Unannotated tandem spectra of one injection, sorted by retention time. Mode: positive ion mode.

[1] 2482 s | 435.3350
msms <- data.frame(productMz = c(85.1022, 127.1071, 128.1498, 141.1026, 142.1586, 151.1596, 275.1474, 276.1498, 277.1456, 290.1212, 291.1414, 309.1722, 377.4043, 379.2387, 399.3359, 417.3454, 418.3550, 435.3389),
  intensity = c(16, 25, 17, 26, 21, 11, 10, 27, 21, 26, 36, 13, 60, 10, 14, 100, 10, 43))

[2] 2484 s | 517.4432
msms <- data.frame(productMz = c(251.2697, 363.3550, 405.3279, 406.2561, 445.4360, 502.4435),
  intensity = c(2, 14, 100, 2, 5, 11))

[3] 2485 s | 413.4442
msms <- data.frame(productMz = c(95.0844, 171.0040, 175.1107, 189.0148, 192.8477, 203.1427, 245.1535, 271.2029, 287.2010, 301.1393, 302.1418, 304.7630, 342.9605, 366.3673, 367.3414, 395.3328, 395.4021, 406.9528),
  intensity = c(4, 12, 6, 22, 3, 6, 5, 4, 4, 100, 10, 4, 3, 3, 3, 7, 5, 3))

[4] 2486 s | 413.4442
msms <- data.frame(productMz = c(129.1380, 203.1785, 209.0953, 245.1574, 255.1845, 269.1956, 283.2291, 301.1190, 302.2286, 325.1467, 329.3162, 337.3604, 339.4127, 357.4140, 381.4490, 395.3134, 396.3956, 397.3174),
  intensity = c(7, 8, 7, 19, 9, 13, 14, 80, 7, 15, 11, 7, 8, 22, 8, 100, 46, 15))

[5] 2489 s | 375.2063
msms <- data.frame(productMz = c(95.1178, 109.1400, 149.1655, 151.0957, 163.1479, 165.1889, 189.1006, 207.1943, 231.2445, 249.2849, 263.1522, 293.2231, 317.1192, 319.1939, 320.2798, 347.3693, 357.3427, 358.3916),
  intensity = c(2, 3, 2, 3, 2, 5, 3, 4, 2, 2, 3, 6, 3, 100, 11, 2, 14, 6))

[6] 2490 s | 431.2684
msms <- data.frame(productMz = c(118.0641, 125.1406, 179.2095, 263.2689, 273.1090, 289.1727, 307.2650, 314.3302, 320.9997, 373.3571, 375.1871, 376.1242, 413.4066, 414.3596),
  intensity = c(6, 3, 1, 1, 2, 3, 1, 28, 2, 1, 100, 2, 9, 2))

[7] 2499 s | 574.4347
msms <- data.frame(productMz = c(419.9350, 444.4040, 476.2919, 487.3809, 511.3805, 513.5841, 515.5354, 516.5074, 517.4775, 518.4059, 529.5147, 537.5826, 538.8702, 539.5159, 555.6368, 556.5727, 557.4389, 563.1007),
  intensity = c(18, 15, 16, 92, 16, 13, 16, 28, 18, 62, 28, 14, 24, 15, 24, 100, 75, 13))

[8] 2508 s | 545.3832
msms <- data.frame(productMz = c(233.1978, 306.1539, 307.2277, 403.2755, 433.3922, 459.3638, 482.4018, 485.3991, 487.5458, 489.3968, 499.5749, 500.4058, 501.4943, 502.4715, 509.4895, 526.6724, 527.4958, 528.4435),
  intensity = c(6, 17, 10, 13, 6, 9, 10, 12, 18, 41, 14, 15, 17, 10, 11, 14, 100, 26))

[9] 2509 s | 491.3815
msms <- data.frame(productMz = c(151.1854, 165.1918, 207.2097, 233.0777, 265.3030, 379.3311, 391.4766, 417.3290, 431.3827, 433.5335, 434.5297, 435.2593, 445.4543, 446.3498, 455.4983, 463.4842, 473.3907, 474.3585),
  intensity = c(3, 4, 2, 2, 3, 3, 3, 6, 15, 9, 6, 8, 7, 5, 7, 3, 100, 7))

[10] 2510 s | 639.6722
msms <- data.frame(productMz = c(255.1824, 314.2517, 326.3706, 353.3039, 453.2741, 509.3876, 551.4998, 565.5136, 567.6022, 576.6710, 579.5551, 581.4223, 582.2422, 583.3528, 584.3915, 603.3494, 621.5447, 622.5697),
  intensity = c(9, 61, 13, 7, 8, 7, 12, 17, 7, 11, 18, 26, 11, 100, 18, 7, 37, 35))

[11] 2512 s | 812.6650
msms <- data.frame(productMz = c(95.0846, 109.1005, 110.0202, 120.9654, 184.0724, 207.9970, 263.0828, 319.1438, 326.3401, 341.3019, 375.2061, 431.2684, 487.3311, 605.5480),
  intensity = c(1, 2, 2, 8, 13, 24, 2, 17, 66, 1, 100, 26, 3, 3))

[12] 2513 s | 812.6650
msms <- data.frame(productMz = c(207.9773, 326.3739, 375.1669, 431.3073, 487.3348, 605.6148, 606.7080, 627.6149, 714.6992, 725.5495, 726.6491, 794.6077, 795.6211),
  intensity = c(4, 47, 2, 12, 100, 3, 1, 19, 1, 5, 1, 1, 1))

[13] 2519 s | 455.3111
msms <- data.frame(productMz = c(183.1735, 216.2251, 217.1287, 239.1956, 245.1708, 269.3101, 287.2266, 315.2724, 329.2542, 371.2908, 397.4123, 399.1699, 410.4773, 413.3832, 419.4232, 436.7935, 437.4670, 438.4142),
  intensity = c(11, 13, 22, 15, 14, 13, 14, 20, 32, 12, 17, 73, 12, 47, 11, 23, 100, 45))

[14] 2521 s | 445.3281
msms <- data.frame(productMz = c(95.0846, 97.1002, 109.1002, 123.1166, 132.1377, 139.1476, 149.0227, 149.0589, 177.0896, 193.0849, 217.1619, 231.1364, 277.2140, 314.3404, 333.2748, 377.3160, 389.1876, 427.3534),
  intensity = c(1, 3, 2, 2, 100, 1, 21, 3, 1, 9, 1, 2, 1, 40, 10, 5, 2, 2))

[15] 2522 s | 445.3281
msms <- data.frame(productMz = c(83.1051, 132.1084, 139.1341, 141.1631, 149.0858, 193.1379, 287.0944, 289.2545, 305.1944, 307.1974, 314.3552, 333.3012, 377.3406, 389.2421, 409.2817, 427.3627, 428.2786, 429.1602),
  intensity = c(9, 88, 62, 47, 9, 5, 24, 36, 16, 93, 100, 12, 11, 14, 5, 55, 8, 17))

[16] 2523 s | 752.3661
msms <- data.frame(productMz = c(184.0970, 392.4075, 603.3686, 611.4727, 629.6787, 665.6057, 666.3181, 671.8143, 676.5173, 689.7017, 692.7023, 693.8510, 694.6750, 707.4921, 717.5250, 734.5922, 735.5054, 743.5867),
  intensity = c(52, 20, 22, 38, 19, 100, 26, 28, 23, 53, 23, 48, 47, 41, 48, 74, 32, 22))

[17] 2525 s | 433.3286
msms <- data.frame(productMz = c(85.1087, 99.0799, 123.1530, 127.1041, 141.0947, 149.0574, 167.0033, 195.1992, 275.0582, 289.0912, 293.1421, 307.1686, 320.9312, 363.4036, 375.4057, 377.3281, 415.3432),
  intensity = c(37, 15, 1, 55, 71, 17, 1, 2, 100, 87, 20, 22, 1, 1, 1, 3, 7))

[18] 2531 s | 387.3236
msms <- data.frame(productMz = c(107.1063, 149.0417, 173.1977, 175.2048, 201.1114, 202.0368, 205.2092, 217.1908, 219.2469, 233.2200, 243.2251, 247.1634, 271.2178, 285.1451, 331.1295, 342.3347, 369.4312, 370.4009),
  intensity = c(2, 6, 11, 2, 100, 7, 2, 8, 12, 3, 15, 3, 2, 2, 10, 2, 14, 6))

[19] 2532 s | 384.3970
msms <- data.frame(productMz = c(272.2932, 299.1629, 300.2861, 310.3090, 323.3294, 324.3620, 328.3553, 342.3711, 354.3735, 355.2259, 356.3792, 366.3710),
  intensity = c(2, 2, 1, 25, 24, 8, 2, 5, 2, 1, 2, 100))

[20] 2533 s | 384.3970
msms <- data.frame(productMz = c(310.3159, 323.3864, 324.4010, 328.3834, 355.4126, 366.4256),
  intensity = c(4, 11, 2, 3, 1, 100))

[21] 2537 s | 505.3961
msms <- data.frame(productMz = c(151.1833, 237.2174, 251.2819, 293.3381, 335.2787, 351.4365, 393.4167, 403.4115, 405.3238, 445.4189, 447.4146, 448.3430, 449.2678, 459.5234, 469.5145, 487.4590, 488.4172, 497.0057),
  intensity = c(4, 3, 5, 3, 3, 3, 3, 4, 4, 8, 9, 8, 32, 6, 10, 100, 11, 10))

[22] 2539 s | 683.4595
msms <- data.frame(productMz = c(309.3090, 314.3822, 370.4473, 397.3374, 429.3009, 503.4549, 523.5978, 607.5356, 609.6268, 623.6985, 625.5688, 627.4543, 638.6111, 639.5614, 640.6459, 648.1497, 665.7841, 666.4161),
  intensity = c(8, 19, 61, 8, 12, 10, 7, 12, 10, 10, 17, 11, 10, 6, 5, 6, 56, 100))

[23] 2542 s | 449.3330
msms <- data.frame(productMz = c(123.1009, 137.1339, 140.0646, 141.1842, 151.1550, 165.1925, 193.2063, 290.3124, 291.2850, 307.2935, 308.1954, 309.2682, 323.2202, 391.4544, 393.3573, 413.3750, 431.4064, 432.1930),
  intensity = c(15, 4, 5, 7, 11, 5, 6, 4, 8, 4, 8, 12, 4, 12, 12, 7, 100, 10))

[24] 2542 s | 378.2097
msms <- data.frame(productMz = c(97.0647, 99.0434, 103.9451, 108.0466, 123.0779, 123.1169, 139.1512, 142.0994, 306.2832),
  intensity = c(100, 90, 47, 49, 59, 64, 47, 57, 61))

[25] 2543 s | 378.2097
msms <- data.frame(productMz = c(97.0368, 99.1063, 113.0583, 115.1114, 123.1446, 137.1143, 153.2001, 191.2213, 233.2498, 290.2437, 315.2341, 318.2474, 320.2821, 342.1129, 343.2816, 348.3892, 360.3738, 361.1910),
  intensity = c(31, 39, 24, 26, 18, 19, 12, 18, 10, 11, 17, 9, 15, 10, 17, 67, 100, 50))

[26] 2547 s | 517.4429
msms <- data.frame(productMz = c(251.1261, 363.3635, 405.3470, 406.0075, 445.4280, 502.4293),
  intensity = c(2, 16, 100, 5, 5, 13))

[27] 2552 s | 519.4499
msms <- data.frame(productMz = c(209.2228, 363.4278, 364.3658, 365.2852, 405.3037, 406.3211, 407.2966, 408.4022, 443.4623, 459.4854, 461.2847, 463.3182, 473.4832, 477.5581, 483.5155, 501.4908, 502.4642, 504.4295),
  intensity = c(2, 3, 9, 11, 7, 58, 100, 3, 2, 4, 2, 11, 2, 2, 5, 37, 6, 12))

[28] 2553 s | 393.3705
msms <- data.frame(productMz = c(95.0848, 97.1005, 109.1005, 111.1162, 113.0591, 123.1162, 137.0953, 137.1317, 141.0905, 151.1474, 155.1061, 165.1262, 165.1627, 179.1781, 183.1371, 207.1733, 375.3599, 393.3681),
  intensity = c(21, 16, 32, 18, 15, 30, 9, 30, 9, 20, 15, 10, 15, 11, 31, 11, 25, 100))

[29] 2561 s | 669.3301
msms <- data.frame(productMz = c(277.3161, 295.2993, 314.3540, 339.9475, 553.5880, 557.6542, 585.5259, 595.5918, 612.5630, 613.4803, 623.5322, 624.5463, 630.6475, 631.6951, 639.4700, 650.6360, 651.6448, 652.3589),
  intensity = c(9, 55, 18, 25, 5, 13, 6, 5, 8, 21, 27, 70, 10, 12, 7, 27, 63, 100))

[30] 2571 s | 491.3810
msms <- data.frame(productMz = c(109.0736, 123.1325, 165.1171, 264.2851, 305.2094, 379.2743, 391.4608, 417.4925, 431.4713, 433.4023, 434.4494, 435.3392, 446.4325, 449.4956, 455.4711, 461.4480, 473.4884, 474.4366),
  intensity = c(3, 7, 5, 6, 3, 4, 4, 4, 19, 12, 3, 13, 7, 3, 7, 3, 100, 7))

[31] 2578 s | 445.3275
msms <- data.frame(productMz = c(97.1005, 105.0329, 109.1002, 123.1161, 132.1378, 139.1472, 149.0228, 149.0589, 193.0852, 207.1006, 217.1231, 235.1328, 314.3405, 333.2752, 341.0187, 377.3155, 389.2225, 427.3529),
  intensity = c(2, 2, 2, 1, 100, 3, 18, 4, 7, 1, 1, 1, 38, 6, 2, 2, 13, 6))

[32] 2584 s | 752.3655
msms <- data.frame(productMz = c(184.1313, 364.2838, 392.2688, 611.5431, 626.5192, 638.5101, 651.4741, 654.6486, 664.5217, 665.5233, 689.6594, 692.5491, 693.6974, 696.4001, 707.4368, 716.8658, 734.6307, 735.5781),
  intensity = c(74, 63, 100, 52, 32, 32, 47, 69, 51, 71, 38, 38, 33, 33, 42, 52, 84, 84))

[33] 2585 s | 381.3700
msms <- data.frame(productMz = c(197.1031, 213.2438, 227.2541, 241.2506, 255.2606, 269.2852, 279.2207, 283.3233, 297.2751, 307.3726, 311.3489, 325.2627, 335.3224, 339.3202, 345.3200, 353.3590, 363.2958, 364.2483),
  intensity = c(4, 4, 7, 11, 6, 9, 3, 8, 6, 6, 7, 42, 5, 4, 9, 11, 100, 9))

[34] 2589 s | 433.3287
msms <- data.frame(productMz = c(85.0929, 99.1149, 127.0711, 141.1072, 148.9772, 167.0759, 177.1828, 195.1912, 273.7582, 275.0841, 275.7732, 289.0946, 293.1434, 307.1536, 375.4442, 377.3117, 415.3513, 416.4164),
  intensity = c(45, 17, 65, 74, 42, 2, 2, 3, 3, 100, 2, 94, 27, 29, 2, 2, 12, 3))

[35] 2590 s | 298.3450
msms <- data.frame(productMz = c(297.3334, 298.1644, 298.2192, 298.2426, 298.2606, 298.3091, 298.3451),
  intensity = c(11, 1, 4, 1, 1, 94, 100))

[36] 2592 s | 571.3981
msms <- data.frame(productMz = c(195.2096, 366.3575, 441.5213, 459.4765, 483.4742, 487.5947, 508.5709, 511.3832, 513.4383, 515.3738, 525.5018, 535.8383, 536.5964, 552.6589, 553.5656, 554.5234, 562.9036, 563.5163),
  intensity = c(10, 8, 10, 14, 8, 10, 9, 13, 18, 60, 15, 11, 10, 25, 100, 47, 52, 34))

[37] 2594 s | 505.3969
msms <- data.frame(productMz = c(139.0774, 193.1299, 267.2640, 277.2728, 327.0533, 387.3697, 389.4569, 431.3871, 445.4370, 447.4800, 448.5385, 449.3244, 459.5486, 469.4234, 470.0623, 487.4497, 488.4808, 496.8579),
  intensity = c(4, 4, 3, 4, 3, 4, 4, 8, 13, 11, 3, 21, 4, 3, 4, 100, 5, 7))

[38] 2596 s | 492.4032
msms <- data.frame(productMz = c(138.1692, 169.1905, 295.2822, 307.2060, 349.3047, 377.4292, 409.2296, 419.3669, 433.3947, 435.4520, 437.2623, 438.3199, 446.7122, 447.5356, 448.3976, 457.5576, 475.4892, 476.5391),
  intensity = c(2, 2, 1, 1, 2, 1, 1, 2, 6, 2, 8, 1, 1, 17, 100, 3, 46, 5))

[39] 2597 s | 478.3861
msms <- data.frame(productMz = c(210.1971, 308.3049, 366.2539, 404.3631, 420.3932, 423.3853, 433.2976, 434.3409, 442.4628, 459.3432, 460.4013, 461.3216),
  intensity = c(2, 2, 1, 2, 1, 1, 100, 1, 1, 1, 16, 7))

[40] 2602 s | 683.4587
msms <- data.frame(productMz = c(309.3098, 314.3549, 370.3921, 371.1407, 391.4330, 429.0876, 553.1788, 563.3938, 596.1797, 609.5534, 623.6351, 624.5954, 625.7269, 627.4336, 638.6754, 648.4485, 665.5620, 666.3920),
  intensity = c(5, 15, 26, 5, 3, 4, 4, 4, 4, 4, 8, 3, 6, 4, 4, 3, 37, 100))

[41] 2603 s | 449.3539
msms <- data.frame(productMz = c(86.1144, 99.1181, 123.0874, 141.1300, 142.1690, 151.1768, 167.1306, 289.1569, 290.1924, 291.1641, 305.3330, 307.2099, 308.2052, 309.2106, 393.4199, 405.4625, 413.4525, 431.4503),
  intensity = c(11, 16, 13, 50, 40, 7, 5, 14, 31, 36, 5, 20, 53, 58, 8, 5, 12, 100))

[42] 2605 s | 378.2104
msms <- data.frame(productMz = c(93.0686, 97.0645, 101.9974, 109.1004, 115.0729, 174.8461, 215.9939, 274.2586, 285.0451, 313.0228, 338.0145, 349.2180, 360.3809),
  intensity = c(77, 96, 67, 100, 79, 77, 75, 75, 88, 100, 71, 97, 87))

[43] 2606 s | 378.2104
msms <- data.frame(productMz = c(99.0884, 111.1410, 113.0805, 115.1396, 123.1234, 141.1704, 142.1322, 168.2103, 248.1551, 276.2323, 290.3427, 315.2666, 320.3265, 328.2875, 334.3965, 343.3489, 360.4078, 361.3795),
  intensity = c(18, 19, 18, 9, 21, 11, 7, 11, 23, 7, 7, 9, 6, 7, 9, 8, 100, 22))

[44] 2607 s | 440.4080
msms <- data.frame(productMz = c(283.2779, 300.2968, 340.3412, 341.4190, 366.3721, 384.2705, 422.4112, 423.3859, 440.4128),
  intensity = c(14, 18, 100, 4, 1, 9, 5, 10, 70))

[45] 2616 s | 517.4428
msms <- data.frame(productMz = c(191.1449, 251.3177, 363.4192, 364.3928, 395.4607, 405.3571, 406.4203, 433.3501, 445.4864, 457.4334, 459.3724, 461.3430, 475.3073, 499.5308, 500.4139, 502.4399, 503.5158, 517.4499),
  intensity = c(2, 3, 12, 3, 2, 90, 13, 2, 4, 2, 4, 11, 3, 28, 7, 13, 2, 100))

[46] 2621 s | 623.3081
msms <- data.frame(productMz = c(267.2399, 322.0268, 511.2647, 563.5801, 567.3125, 577.4553, 604.8970, 606.1278, 606.8276, 615.0987),
  intensity = c(16, 11, 10, 2, 100, 1, 3, 42, 1, 2))

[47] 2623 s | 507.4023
msms <- data.frame(productMz = c(179.0206, 183.1526, 221.2535, 253.2508, 255.2851, 363.4196, 391.3561, 419.4070, 431.4274, 447.4016, 448.3794, 449.3668, 451.2874, 461.4305, 471.5307, 489.4410, 490.3836, 499.1196),
  intensity = c(1, 1, 1, 1, 1, 1, 1, 3, 1, 2, 2, 2, 2, 4, 12, 100, 5, 2))

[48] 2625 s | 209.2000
msms <- data.frame(productMz = c(135.0782, 149.0266, 151.1308, 163.1966, 165.1835, 166.9952, 173.2198, 182.1800, 189.8433, 191.0929),
  intensity = c(2, 90, 2, 3, 1, 53, 1, 10, 3, 100))

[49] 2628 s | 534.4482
msms <- data.frame(productMz = c(268.2512, 308.3282, 422.3343, 447.4442, 461.3773, 471.4507, 473.7840, 474.5015, 477.4136, 478.3795, 479.2557, 489.3202, 490.2615, 492.4938, 498.8936, 516.5059, 517.3558, 519.5552),
  intensity = c(5, 7, 6, 12, 6, 7, 5, 16, 12, 14, 7, 9, 5, 10, 10, 100, 34, 8))

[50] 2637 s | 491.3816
msms <- data.frame(productMz = c(123.1332, 125.1264, 151.1952, 179.1228, 337.3988, 379.3996, 389.3619, 417.4950, 431.3829, 433.4350, 435.0382, 445.4660, 446.3935, 447.4229, 449.5007, 455.5143, 473.4474, 474.4089),
  intensity = c(7, 2, 5, 4, 3, 3, 3, 7, 12, 9, 7, 5, 6, 3, 3, 7, 100, 9))

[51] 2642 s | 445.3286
msms <- data.frame(productMz = c(97.1004, 132.1377, 139.1475, 149.0226, 149.0447, 177.0892, 203.1061, 215.1793, 244.1511, 258.1924, 306.7828, 314.3402, 328.3558, 341.0152, 389.2214, 395.2936, 427.3549, 437.9426),
  intensity = c(2, 100, 2, 18, 1, 2, 4, 1, 1, 1, 1, 40, 1, 2, 15, 1, 24, 1))

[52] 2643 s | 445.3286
msms <- data.frame(productMz = c(83.0998, 97.1337, 99.1004, 132.0866, 139.1047, 141.1482, 149.0419, 189.1338, 287.1003, 289.1548, 305.1111, 307.2756, 314.3437, 323.3437, 389.3694, 427.3781, 428.3690, 429.1287),
  intensity = c(10, 6, 12, 70, 83, 37, 10, 6, 47, 57, 14, 51, 87, 8, 49, 100, 10, 38))

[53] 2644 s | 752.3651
msms <- data.frame(productMz = c(184.0470, 364.2164, 496.3297, 501.4819, 599.5042, 664.6118, 665.4861, 692.6945, 694.7760, 707.6082, 709.5733, 716.6958, 717.7522, 733.7461, 734.6033, 735.5057, 741.3118, 743.9650),
  intensity = c(60, 37, 23, 18, 18, 29, 51, 51, 18, 32, 29, 29, 34, 31, 100, 99, 31, 33))

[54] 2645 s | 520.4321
msms <- data.frame(productMz = c(123.1646, 137.1086, 152.1726, 308.3678, 390.4052, 446.5117, 447.3925, 457.2909, 460.5003, 462.4965, 463.4482, 464.4824, 473.4811, 475.5144, 485.3854, 488.5501, 502.5017, 503.3629),
  intensity = c(4, 7, 3, 3, 8, 6, 9, 4, 10, 9, 3, 6, 3, 8, 4, 4, 100, 45))

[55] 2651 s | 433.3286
msms <- data.frame(productMz = c(83.1066, 85.0764, 99.1089, 109.0898, 127.1384, 141.0970, 148.9754, 195.1124, 275.0767, 275.8224, 289.0830, 293.2505, 307.1758, 321.2287, 375.3689, 377.3113, 415.3701, 416.2940),
  intensity = c(2, 39, 17, 1, 55, 67, 40, 2, 100, 1, 95, 21, 21, 1, 1, 2, 10, 3))

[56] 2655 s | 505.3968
msms <- data.frame(productMz = c(223.0424, 251.1149, 283.1811, 293.2872, 339.3484, 415.4967, 445.4514, 447.3467, 449.4288, 452.2062, 459.2446, 469.5181, 470.2989, 473.4342, 487.4905, 488.4078, 496.7418, 497.5030),
  intensity = c(4, 3, 3, 7, 5, 4, 6, 11, 7, 4, 5, 10, 5, 5, 100, 5, 5, 3))

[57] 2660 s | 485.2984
msms <- data.frame(productMz = c(177.1608, 179.2118, 223.2138, 320.3137, 341.2698, 359.2848, 363.2046, 367.3781, 380.0172, 397.2523, 422.4491, 425.4431, 429.2646, 439.5189, 440.3752, 449.7526, 467.4395, 468.4514),
  intensity = c(5, 5, 9, 7, 6, 9, 5, 6, 5, 6, 6, 8, 26, 9, 9, 11, 60, 100))

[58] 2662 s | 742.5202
msms <- data.frame(productMz = c(227.1087, 255.2547, 283.1846, 284.3491, 387.0651, 459.3098, 487.3857, 601.5631, 626.6778, 679.7454, 683.6594, 684.4667, 687.5622, 707.6121, 712.4697, 724.7046, 725.5273, 734.0767),
  intensity = c(38, 20, 41, 35, 17, 19, 16, 86, 20, 25, 40, 46, 15, 17, 18, 53, 100, 37))

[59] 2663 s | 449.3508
msms <- data.frame(productMz = c(85.1159, 86.0754, 99.0833, 100.0924, 123.1595, 141.1399, 142.1320, 149.9677, 151.0533, 289.1565, 290.1839, 291.1642, 307.1217, 308.2122, 309.1980, 391.3685, 413.4525, 431.4175),
  intensity = c(44, 20, 31, 18, 5, 100, 89, 6, 6, 33, 81, 79, 15, 54, 62, 7, 6, 47))

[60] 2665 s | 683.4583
msms <- data.frame(productMz = c(284.1019, 311.2930, 314.3715, 370.4468, 371.3101, 429.0353, 535.6633, 571.5595, 609.5406, 623.5990, 625.5521, 627.3639, 637.5600, 649.6275, 664.6777, 665.6055, 666.5884, 675.3103),
  intensity = c(12, 14, 10, 100, 14, 15, 10, 11, 11, 16, 17, 19, 9, 18, 17, 43, 28, 12))

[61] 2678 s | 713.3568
msms <- data.frame(productMz = c(184.1246, 309.0495, 310.2391, 337.3352, 551.6438, 557.5219, 577.7632, 611.9094, 613.6196, 650.5400, 654.4997, 655.5506, 656.3923, 657.4622, 678.6392, 694.6657, 696.2578, 696.9086),
  intensity = c(10, 4, 2, 2, 2, 2, 2, 3, 2, 4, 26, 2, 2, 2, 4, 5, 100, 2))

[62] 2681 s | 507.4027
msms <- data.frame(productMz = c(137.1152, 151.1186, 183.2341, 211.1257, 225.1997, 385.3795, 391.4470, 393.3885, 447.6881, 448.4166, 449.5064, 451.3286, 452.4431, 461.4838, 462.4579, 471.4829, 489.4713, 490.3916),
  intensity = c(2, 3, 3, 2, 3, 3, 4, 3, 5, 9, 5, 6, 2, 8, 3, 9, 100, 7))

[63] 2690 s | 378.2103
msms <- data.frame(productMz = c(97.0644, 109.1005, 112.0743, 133.0836, 166.1699, 209.8805, 350.3749, 360.3684),
  intensity = c(55, 73, 100, 49, 52, 43, 55, 45))

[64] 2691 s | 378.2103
msms <- data.frame(productMz = c(99.0708, 109.1247, 111.0988, 113.1107, 119.1006, 140.1259, 141.1212, 142.0976, 168.1915, 191.1895, 248.2357, 279.2219, 294.3394, 318.2411, 320.2041, 333.3460, 360.4200, 361.3000),
  intensity = c(26, 10, 31, 24, 8, 10, 19, 8, 8, 19, 13, 8, 8, 11, 10, 8, 100, 42))

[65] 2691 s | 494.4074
msms <- data.frame(productMz = c(106.9067, 123.1171, 129.0474, 135.0430, 140.1077, 145.1409, 165.1627, 167.9940, 336.8012, 383.1382, 398.3894, 439.2008, 448.7583, 476.4445),
  intensity = c(9, 16, 11, 10, 9, 9, 9, 12, 11, 20, 10, 100, 10, 25))

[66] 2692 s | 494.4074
msms <- data.frame(productMz = c(123.1419, 169.2158, 219.0347, 295.1850, 325.1863, 420.4464, 434.3544, 436.4777, 438.2315, 439.1953, 447.2613, 448.3339, 449.3130, 450.3570, 458.6715, 462.3579, 476.5069, 477.5255),
  intensity = c(1, 2, 2, 2, 2, 1, 3, 1, 3, 10, 3, 22, 100, 2, 2, 1, 37, 12))

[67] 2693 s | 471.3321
msms <- data.frame(productMz = c(261.1899, 271.2793, 329.3414, 330.1557, 331.1979, 339.1859, 340.7513, 341.3998, 359.3695, 408.4529, 413.4861, 415.3362, 416.2450, 435.3804, 436.4524, 452.5016, 453.4465, 454.4951),
  intensity = c(12, 38, 14, 40, 24, 13, 13, 19, 22, 13, 16, 100, 15, 22, 23, 23, 97, 44))

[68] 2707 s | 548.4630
msms <- data.frame(productMz = c(348.3186, 390.3914, 418.4034, 437.0926, 447.4735, 461.5444, 474.4853, 488.5452, 489.4994, 490.5146, 493.2588, 494.2108, 502.4919, 503.4334, 512.6191, 513.4490, 530.5260, 531.5059),
  intensity = c(5, 3, 2, 4, 2, 2, 2, 4, 3, 6, 100, 3, 3, 5, 5, 8, 42, 24))

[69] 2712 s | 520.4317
msms <- data.frame(productMz = c(123.1113, 125.1572, 151.1654, 233.2058, 264.1459, 390.3392, 431.4189, 444.6922, 446.3867, 447.3994, 460.4317, 462.4254, 463.5000, 464.9824, 475.5829, 485.4725, 502.4887, 503.4433),
  intensity = c(3, 3, 5, 3, 7, 3, 2, 2, 3, 4, 2, 3, 4, 6, 3, 3, 100, 32))

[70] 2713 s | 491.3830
msms <- data.frame(productMz = c(111.1110, 137.1516, 151.1951, 221.1617, 293.2676, 309.3411, 349.2760, 389.4124, 391.3661, 417.3263, 427.8165, 431.4012, 434.5292, 435.3648, 445.4331, 455.4593, 473.4524, 474.4642),
  intensity = c(4, 3, 6, 3, 3, 2, 4, 3, 3, 5, 2, 9, 3, 7, 4, 12, 100, 8))

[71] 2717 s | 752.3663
msms <- data.frame(productMz = c(184.1919, 389.4162, 392.4228, 581.6011, 611.5119, 626.7278, 665.5335, 669.7918, 676.6638, 693.7103, 694.6100, 697.0321, 707.5862, 708.5498, 717.8186, 734.7236, 735.6417, 743.6156),
  intensity = c(31, 20, 28, 20, 34, 28, 38, 22, 19, 44, 32, 19, 19, 35, 32, 100, 77, 20))

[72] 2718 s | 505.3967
msms <- data.frame(productMz = c(138.1783, 155.1566, 225.1080, 309.0634, 363.3187, 391.4472, 424.8612, 429.3878, 434.3996, 441.2793, 443.3040, 446.4641, 449.4229, 460.5511, 469.4972, 470.5487, 473.4264, 478.3802),
  intensity = c(25, 19, 23, 63, 50, 27, 42, 39, 29, 26, 18, 23, 100, 17, 59, 38, 25, 20))

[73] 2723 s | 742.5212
msms <- data.frame(productMz = c(227.2137, 255.2392, 283.2591, 284.2770, 378.2609, 428.7526, 601.5894, 679.4501, 682.5917, 683.5308, 686.4664, 699.6278, 707.6289, 712.4848, 724.6266, 725.7283, 734.0074, 734.6393),
  intensity = c(37, 40, 45, 47, 9, 13, 47, 13, 16, 37, 9, 13, 10, 42, 62, 66, 100, 41))

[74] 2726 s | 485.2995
msms <- data.frame(productMz = c(163.1718, 229.1472, 233.2050, 257.2914, 345.3880, 355.3044, 359.3046, 425.4091, 427.2814, 429.4356, 430.4421, 439.4357, 440.3509, 449.2321, 450.4935, 451.9329, 467.4668, 468.5094),
  intensity = c(5, 9, 5, 5, 5, 8, 10, 5, 7, 43, 10, 9, 6, 7, 27, 7, 100, 79))

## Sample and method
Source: Homo sapiens
Instrument: LTQ Orbitrap Velos
Preparation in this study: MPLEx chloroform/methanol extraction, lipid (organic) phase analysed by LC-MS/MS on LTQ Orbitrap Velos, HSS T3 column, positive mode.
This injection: time: 48 h; material: primary human microvascular endothelial cells; extract: MPLEx chloroform phase (lipids); method: lipidomics, positive mode, HSS T3 column, LTQ Orbitrap Velos; treatment: icMERS-CoV infection
Study: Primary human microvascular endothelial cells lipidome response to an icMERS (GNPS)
